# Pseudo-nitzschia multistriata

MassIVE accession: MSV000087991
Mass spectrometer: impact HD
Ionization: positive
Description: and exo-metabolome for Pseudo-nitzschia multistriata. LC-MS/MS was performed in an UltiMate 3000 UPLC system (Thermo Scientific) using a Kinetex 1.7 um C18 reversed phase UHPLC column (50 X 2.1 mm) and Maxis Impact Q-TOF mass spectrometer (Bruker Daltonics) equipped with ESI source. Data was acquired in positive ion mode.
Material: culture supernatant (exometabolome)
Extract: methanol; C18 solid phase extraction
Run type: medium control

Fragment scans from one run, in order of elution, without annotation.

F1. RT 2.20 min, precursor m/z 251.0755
210.0446 100
220.0534 67
251.0752 59
179.0221 43
192.0324 20
183.0297 16
211.0480 11
91.0110 9
152.0067 5
165.0162 5

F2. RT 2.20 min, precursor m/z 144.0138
112.9898 100
111.9818 29
144.0141 23
126.0005 20
113.9945 9
114.9851 5

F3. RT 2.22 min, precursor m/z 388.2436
89.0159 100
133.0497 94
123.0411 82
122.0335 55
124.0476 49
177.0828 45
87.0008 22
110.0308 19
386.1931 19
371.2184 19

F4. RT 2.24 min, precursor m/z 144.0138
112.9901 100
111.9821 32
144.0143 26
126.0005 21
113.9932 6
114.9863 5
98.9838 4

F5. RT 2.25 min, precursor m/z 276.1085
200.0478 100
171.0415 67
140.0182 57
172.0498 57
157.0242 23
274.1612 18
154.0362 17
126.0004 17
158.0322 13
86.9992 10

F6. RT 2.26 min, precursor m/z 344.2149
89.0156 100
133.0502 72
177.0834 18
327.1888 7
90.0191 6

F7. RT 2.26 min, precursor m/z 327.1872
89.0155 100
133.0500 55
123.0418 9
161.0635 7
90.0205 5
175.0819 5
177.0831 5
86.9989 5
149.0634 5
122.0325 5

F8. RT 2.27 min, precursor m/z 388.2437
89.0157 100
133.0502 99
177.0827 43
122.0336 22
123.0411 21
371.2159 15
388.2408 13
110.0316 10
134.0535 10
386.1775 9

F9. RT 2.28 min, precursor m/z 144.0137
112.9903 100
111.9823 33
144.0136 31
126.0002 23
113.9917 7
114.9863 4
128.0131 4

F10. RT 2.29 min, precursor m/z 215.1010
215.0997 100
150.9364 55
133.9707 25
105.0286 21
95.0441 17
199.0709 16
169.0569 15
172.0811 15
110.0554 14
185.0427 14

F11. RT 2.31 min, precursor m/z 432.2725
133.0504 100
89.0155 71
123.0414 31
177.0834 26
122.0342 22
124.0474 13
415.2450 11
281.0901 11
430.2488 10
221.1144 9

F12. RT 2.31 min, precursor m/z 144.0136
112.9900 100
111.9817 35
144.0144 29
126.0006 23
113.9932 10

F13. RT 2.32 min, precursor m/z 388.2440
89.0155 100
133.0502 85
177.0830 23
371.2168 9
90.0195 6
107.0298 5
134.0531 5
122.0347 4
110.0315 4

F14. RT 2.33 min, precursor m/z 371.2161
89.0157 100
133.0507 53
122.0331 19
177.0834 12
123.0415 11
173.0437 10
144.0134 9
119.0491 7
369.1679 7
175.0461 6

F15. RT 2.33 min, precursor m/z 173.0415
155.0284 100
104.0085 41
128.0130 33
173.0413 22
156.0314 14
145.0425 11
105.0074 4

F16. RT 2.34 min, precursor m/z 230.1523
130.0861 100
174.0827 71
112.0723 34
95.0424 14
84.0359 7
131.0905 7
109.0244 4

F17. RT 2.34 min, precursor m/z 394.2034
123.0420 100
124.0495 91
394.2045 83
110.0316 55
253.0912 47
122.0336 38
151.0058 25
221.1165 24
392.1979 18
106.0231 17

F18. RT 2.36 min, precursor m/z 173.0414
155.0283 100
104.0085 36
128.0130 32
173.0415 22
156.0314 12
145.0422 9
129.0159 4

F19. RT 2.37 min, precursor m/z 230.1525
130.0867 100
174.0831 60
112.0724 47
95.0417 11
84.0362 6
131.0903 5
119.0478 4

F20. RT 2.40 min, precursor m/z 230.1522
130.0866 100
174.0829 67
112.0723 43
95.0430 13
84.0359 7
131.0900 6
113.0570 5

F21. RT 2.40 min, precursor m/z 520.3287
133.0504 100
89.0158 58
177.0829 40
503.3029 15
134.0537 7
221.1150 6
90.0195 5
86.9993 5
122.0333 4
504.3041 4

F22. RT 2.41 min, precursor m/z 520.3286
133.0501 100
89.0155 79
177.0831 37
503.3009 10
134.0535 9
86.9996 6
122.0340 5
175.0677 4
178.0867 4
221.1155 4

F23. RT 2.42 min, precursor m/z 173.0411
155.0283 100
104.0083 38
128.0128 33
173.0414 20
156.0312 13
145.0419 9

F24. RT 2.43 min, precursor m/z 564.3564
133.0504 100
89.0157 63
177.0830 42
547.3297 13
221.1144 8
134.0534 6
178.0869 6
86.9995 6
548.3361 4

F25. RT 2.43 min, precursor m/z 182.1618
182.1620 100
95.0425 56
123.0435 50
83.0400 39
95.0064 23
108.0158 15
140.0099 15
119.0483 14
91.0109 13
180.0389 13

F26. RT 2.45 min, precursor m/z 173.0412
155.0283 100
104.0084 37
128.0130 35
173.0416 21
156.0312 11
145.0430 9
105.0082 5

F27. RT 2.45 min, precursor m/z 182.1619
182.1620 100
83.0403 48
100.0701 27
137.9827 13
180.0390 12
133.9705 11
136.9889 10
123.0428 10
151.9858 9
95.0437 7

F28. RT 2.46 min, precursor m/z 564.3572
173.0419 100
133.0505 98
230.1526 65
89.0150 63
122.0328 51
117.0167 32
177.0824 32
548.4115 31
123.0418 25
102.9985 25

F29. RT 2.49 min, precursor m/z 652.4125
133.0503 100
89.0163 60
173.0414 41
177.0847 37
122.0344 19
395.1134 19
123.0416 17
124.0484 16
102.9985 15
144.9440 14

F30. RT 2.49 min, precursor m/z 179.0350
135.9870 100
164.0096 62
179.0359 55
134.9786 48
121.0501 23
105.0297 20
134.0609 19
163.0034 19
95.0062 16
108.9708 15

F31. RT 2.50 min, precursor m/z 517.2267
122.0340 100
123.0413 62
140.0715 58
89.0157 41
133.0500 39
173.0414 34
124.0498 33
517.2287 32
281.0872 30
106.0247 29

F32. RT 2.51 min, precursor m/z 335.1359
122.0336 100
160.0112 78
106.0241 58
335.1362 50
291.1437 41
163.0673 40
91.0110 33
123.0408 33
113.9979 33
214.0623 23

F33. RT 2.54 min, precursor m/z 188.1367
128.1077 100
186.0845 47
128.0255 22
115.0166 19
91.0120 12
129.0324 12
117.0323 11
105.0289 10
82.0201 10
145.0659 9

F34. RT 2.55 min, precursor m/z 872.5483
133.0502 100
177.0829 43
89.0154 37
872.5483 18
175.0681 15
221.1143 15
855.5216 14
134.0545 9
87.0001 9
131.0352 7

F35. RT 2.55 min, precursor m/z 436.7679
133.0507 100
89.0149 72
132.0088 56
435.2443 45
435.2054 39
177.0847 26
434.2166 24
102.9966 22
434.2484 20
325.1040 18

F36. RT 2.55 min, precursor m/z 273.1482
273.1475 100
175.0834 49
151.0784 48
147.0833 41
193.0962 32
119.0478 31
105.0297 26
131.0491 25
137.0603 25
123.0430 25

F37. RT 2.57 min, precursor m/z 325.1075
128.0163 100
174.0291 40
193.0699 34
107.0087 21
91.0105 18
279.0982 17
233.1425 15
99.9977 11
86.9814 9
86.0521 8

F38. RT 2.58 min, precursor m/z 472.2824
295.1129 100
314.0717 59
122.0354 40
281.0894 29
160.0117 27
296.1170 19
315.0768 19
385.1254 19
253.0930 16
133.0502 15

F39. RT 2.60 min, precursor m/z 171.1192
71.9961 100
83.0402 23
171.1201 18
89.0264 16
155.0292 9
111.0040 7
104.0090 5
123.0439 5

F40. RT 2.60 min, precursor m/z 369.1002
160.0115 100
128.0164 90
174.0289 53
193.0702 44
113.9978 36
279.0989 23
107.0088 15
190.0589 14
86.9819 10
99.9975 10

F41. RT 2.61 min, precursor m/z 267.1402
192.1481 100
224.0936 58
223.0875 57
145.0667 38
149.0633 36
125.0241 35
131.0491 33
105.0300 30
119.0475 27
133.0653 26

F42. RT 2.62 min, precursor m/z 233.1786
233.1793 100
151.0900 88
68.9953 27
171.1080 19
130.0305 17
145.0298 11
88.0310 11
91.0126 10
152.0942 10
143.0497 8

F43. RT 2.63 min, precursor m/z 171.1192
71.9962 100
89.0270 21
83.0399 20
171.1197 15
155.0287 8
72.9999 7
123.0446 6
111.0037 4

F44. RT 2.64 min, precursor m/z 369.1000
190.0591 100
176.1142 49
294.1688 32
160.0113 21
128.0162 16
191.0621 15
176.0775 14
132.0082 10
174.0291 10
295.1714 10

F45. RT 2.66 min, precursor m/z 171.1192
71.9964 100
83.0406 24
89.0268 18
171.1195 17

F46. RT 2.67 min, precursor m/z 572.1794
160.0114 100
174.0289 88
265.0780 71
333.0774 69
106.0242 67
310.1032 50
259.0514 48
128.0166 39
201.0397 34
173.0415 24

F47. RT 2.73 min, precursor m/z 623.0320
623.0323 100
540.0037 83
477.9847 31
558.0148 29
278.1732 22
475.9879 18
393.9602 17
455.9805 16
413.9706 10
415.9637 9

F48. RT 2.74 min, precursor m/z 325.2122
91.0105 100
233.1423 94
145.0672 63
107.0456 55
86.0511 54
119.0465 46
159.0868 44
123.0431 43
133.0650 43
135.0450 40

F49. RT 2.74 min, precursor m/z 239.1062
105.0297 100
133.0654 93
123.0426 90
138.0924 72
84.9837 55
107.0455 48
139.0419 47
179.0772 46
161.0654 46
145.0671 44

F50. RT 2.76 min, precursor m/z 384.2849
160.0108 100
175.0830 71
151.0428 64
147.0471 64
133.0659 54
144.0131 54
105.0300 50
123.0426 48
165.0601 48
95.0418 47

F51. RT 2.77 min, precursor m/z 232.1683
143.0256 100
116.0108 71
203.0597 65
129.0350 41
191.0563 38
145.0302 35
128.0248 33
218.0837 31
137.0597 29
171.0269 27

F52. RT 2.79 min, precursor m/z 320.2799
91.0107 100
228.2094 89
320.2810 82
229.2126 14
135.0444 11
226.1938 10
133.0647 9
145.0680 8
318.2643 8
92.0146 8

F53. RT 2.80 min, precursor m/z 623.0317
623.0319 100
540.0035 84
477.9844 32
558.0146 26
475.9872 19
393.9624 17
455.9805 15
415.9642 11
541.0059 10
331.9384 10

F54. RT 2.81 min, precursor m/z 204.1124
91.0112 100
145.0675 53
105.0293 43
117.0310 42
143.0518 23
129.0332 21
128.0264 14
145.0316 13
115.0158 11
141.0355 11

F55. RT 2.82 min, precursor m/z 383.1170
160.0114 100
113.9979 32
229.0414 21
136.9998 18
124.9974 17
257.0399 12
211.0290 12
183.0129 11
161.0141 9
213.0452 6

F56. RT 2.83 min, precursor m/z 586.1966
333.0774 100
160.0114 60
259.0514 51
265.0778 45
201.0397 42
106.0246 34
310.1040 30
334.0800 22
173.0426 21
293.0776 16

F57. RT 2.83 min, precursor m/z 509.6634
160.0110 100
113.9982 21
320.0921 20
106.0242 14
333.0772 9
161.0146 8
507.2458 7
217.0399 6
201.0397 6
265.1260 6

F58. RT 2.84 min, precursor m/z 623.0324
623.0316 100
540.0035 88
477.9837 33
558.0145 33
393.9607 19
475.9868 18
455.9806 17
413.9680 13
415.9641 13
331.9395 12

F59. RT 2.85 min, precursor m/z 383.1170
160.0115 100
113.9979 41
229.0419 25
124.9976 24
137.0000 19
183.0115 16
211.0289 11
257.0397 10
161.0151 7
213.0453 7

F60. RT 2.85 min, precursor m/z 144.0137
112.9898 100
111.9822 39
126.0006 27
144.0139 26
113.9954 7
114.9869 6
80.0040 4
98.9847 4

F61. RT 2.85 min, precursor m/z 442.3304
117.0526 100
175.1043 68
144.0131 34
123.0417 33
173.0647 24
165.0598 23
149.0625 23
157.0689 22
251.1626 20
95.0424 20

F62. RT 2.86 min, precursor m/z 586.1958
333.0764 100
160.0106 57
265.0779 56
259.0508 51
201.0394 41
310.1042 33
106.0245 30
334.0786 18
287.0692 17
213.0423 16

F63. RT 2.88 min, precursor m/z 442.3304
117.0522 100
175.1041 64
135.0452 49
149.0630 44
159.0849 44
205.0960 42
157.0690 42
109.0619 41
144.0150 40
133.0658 39

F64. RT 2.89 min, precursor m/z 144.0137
112.9899 100
111.9815 40
144.0145 35
126.0002 24
113.9941 8

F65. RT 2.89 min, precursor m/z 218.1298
91.0105 100
133.0302 53
145.0673 52
105.0289 42
117.0312 40
129.0336 39
218.1313 19
143.0506 18
103.0128 13
130.0399 11

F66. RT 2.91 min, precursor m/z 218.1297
91.0105 100
145.0672 46
117.0314 34
105.0293 34
129.0338 31
218.1300 21
143.0519 16
133.0298 15
128.0247 10
130.0400 10

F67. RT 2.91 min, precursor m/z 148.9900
148.9903 100
120.9952 73
92.9909 25
64.9889 23
111.0048 21
91.0104 10
119.0452 6
121.9967 5
79.0072 5
141.9919 4

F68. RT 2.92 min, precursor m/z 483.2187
106.0245 100
265.0785 99
148.0426 61
352.1178 53
132.0087 43
310.1039 28
176.0416 28
293.0759 27
266.0817 19
219.0524 17

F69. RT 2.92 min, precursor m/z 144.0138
112.9903 100
144.0145 29
111.9821 28
126.0000 18
113.9947 5

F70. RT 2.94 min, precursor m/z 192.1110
119.0119 100
91.0106 55
109.0249 18
192.1114 10
120.0156 8

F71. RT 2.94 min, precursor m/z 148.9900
148.9899 100
120.9967 83
64.9887 51
111.0047 19
92.9898 17
121.9980 8
65.9917 4

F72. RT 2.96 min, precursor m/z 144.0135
112.9901 100
111.9818 33
144.0134 30
126.0007 26
113.9946 7

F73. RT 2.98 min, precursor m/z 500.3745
117.0520 100
175.1027 58
192.1116 51
157.0700 30
233.1514 27
106.0250 26
315.0648 24
135.0450 23
194.0550 23
145.0674 22

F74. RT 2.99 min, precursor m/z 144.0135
112.9899 100
111.9818 31
126.0004 25
144.0141 24
113.9944 9
114.9863 4

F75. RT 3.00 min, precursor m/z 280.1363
107.0089 100
219.0331 72
194.0549 50
201.0204 35
105.0038 15
95.0065 11
79.0077 10
220.0366 10
108.0119 7
173.0223 7

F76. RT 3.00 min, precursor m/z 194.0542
119.0118 100
91.0106 48
109.0246 22
105.0040 16
107.0087 14
120.0145 12
95.0061 11
76.9925 8
192.1119 7
92.0141 6

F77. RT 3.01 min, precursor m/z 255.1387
149.0993 100
109.0612 88
195.1115 86
139.0405 62
151.1162 59
167.1121 58
137.0615 52
107.0452 46
212.1762 42
95.0431 39

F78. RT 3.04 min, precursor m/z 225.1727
225.1729 100
143.0837 92
83.0400 21
100.0711 15
60.9896 10
148.9911 10
79.0093 7
208.9838 5
95.0428 4
144.0857 4

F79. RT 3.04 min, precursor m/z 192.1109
119.0119 100
91.0106 55
109.0248 23
192.1108 9
120.0137 9

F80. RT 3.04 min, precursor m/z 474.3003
225.1734 100
355.1995 96
161.0646 53
304.0914 44
133.0508 44
411.2648 36
135.0448 32
106.0243 31
121.0628 29
219.1632 28

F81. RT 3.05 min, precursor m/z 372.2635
121.0274 100
165.0607 42
175.0826 41
147.0473 33
133.0502 31
133.0291 30
121.0636 29
89.0156 28
281.1553 24
119.0464 23

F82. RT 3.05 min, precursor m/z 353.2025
307.1936 100
353.2039 38
149.0996 26
121.0632 22
135.0819 19
308.1956 18
123.0795 17
257.2076 15
231.1894 13
161.1017 13

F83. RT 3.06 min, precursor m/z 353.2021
307.1934 100
353.2025 38
149.0995 24
308.1964 21
121.0632 21
135.0814 20
123.0792 14
257.2065 12
109.0612 12
231.1881 11

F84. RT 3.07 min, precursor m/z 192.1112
119.0115 100
91.0108 50
109.0247 20
120.0158 8
192.1105 7
118.0261 5
145.0675 4

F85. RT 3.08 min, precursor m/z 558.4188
117.0526 100
175.1046 60
233.1531 23
115.0360 15
275.1438 15
135.0445 11
131.0359 11
291.1972 10
555.2878 10
179.0800 10

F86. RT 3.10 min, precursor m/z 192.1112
119.0124 100
91.0104 67
109.0249 17
192.1118 7
120.0142 5
118.0276 4

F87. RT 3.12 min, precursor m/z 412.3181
145.0672 100
119.0462 79
133.0662 65
163.0799 61
137.0617 59
123.0439 58
153.0596 55
209.0926 52
135.0470 50
175.1202 50

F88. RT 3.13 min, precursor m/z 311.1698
209.0925 100
153.0225 22
237.0909 14
191.0791 13
210.0961 11
111.0043 10
181.0941 7
181.0220 5
163.0803 5

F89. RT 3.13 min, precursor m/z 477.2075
304.0922 100
217.0366 41
305.0956 22
189.0387 15
143.0262 10
199.0242 7
218.0401 6

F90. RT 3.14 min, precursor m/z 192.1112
119.0124 100
91.0109 52
109.0247 22
192.1127 10
120.0174 8
178.0472 6
107.0448 5
146.0681 4

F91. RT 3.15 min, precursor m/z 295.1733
148.9902 100
145.0676 13
123.0433 13
107.0451 12
121.0645 12
133.0646 11
105.0307 11
95.0430 11
93.0266 11
119.0479 10

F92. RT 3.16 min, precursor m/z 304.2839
91.0106 100
212.2127 94
304.2843 64
213.2163 14
92.0143 8

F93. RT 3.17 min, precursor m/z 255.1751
209.0707 100
109.0616 31
121.0638 23
210.0751 22
137.0603 20
133.0668 19
107.0448 18
95.0425 16
147.0832 15
98.9420 15

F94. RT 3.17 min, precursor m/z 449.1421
337.0105 100
331.1180 85
393.0756 67
174.9864 58
446.3408 58
409.1665 43
447.3419 29
447.2299 23
447.2628 22
133.0646 16

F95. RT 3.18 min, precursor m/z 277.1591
159.0493 100
131.0491 56
105.0291 49
219.0233 36
199.0857 34
157.0703 24
163.0789 23
161.1027 21
119.0473 21
155.0533 21

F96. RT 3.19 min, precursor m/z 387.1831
174.9865 100
331.1171 40
275.0500 13
192.9998 12
231.0551 8
98.9422 7
175.9894 7
332.1216 6
227.0245 6
269.2295 5

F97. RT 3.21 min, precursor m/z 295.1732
175.0822 100
193.0954 79
221.0937 78
133.0658 71
165.0244 51
100.9814 49
139.0771 42
137.0248 40
119.0475 35
147.0837 33

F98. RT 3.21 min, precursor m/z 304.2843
91.0110 100
212.2141 50
304.2838 40
107.0469 36
119.0481 35
147.0837 32
105.0289 28
258.1064 28
145.0681 27
133.0661 27

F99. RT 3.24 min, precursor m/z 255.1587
255.1585 100
149.0995 100
107.0452 73
109.0615 65
95.0430 61
121.0636 56
123.0799 55
81.0238 54
135.0815 50
93.0263 45

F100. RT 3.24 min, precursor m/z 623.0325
623.0333 100
540.0038 95
477.9836 39
558.0150 29
393.9610 22
455.9798 17
475.9886 15
415.9631 14
541.0045 13
413.9682 13
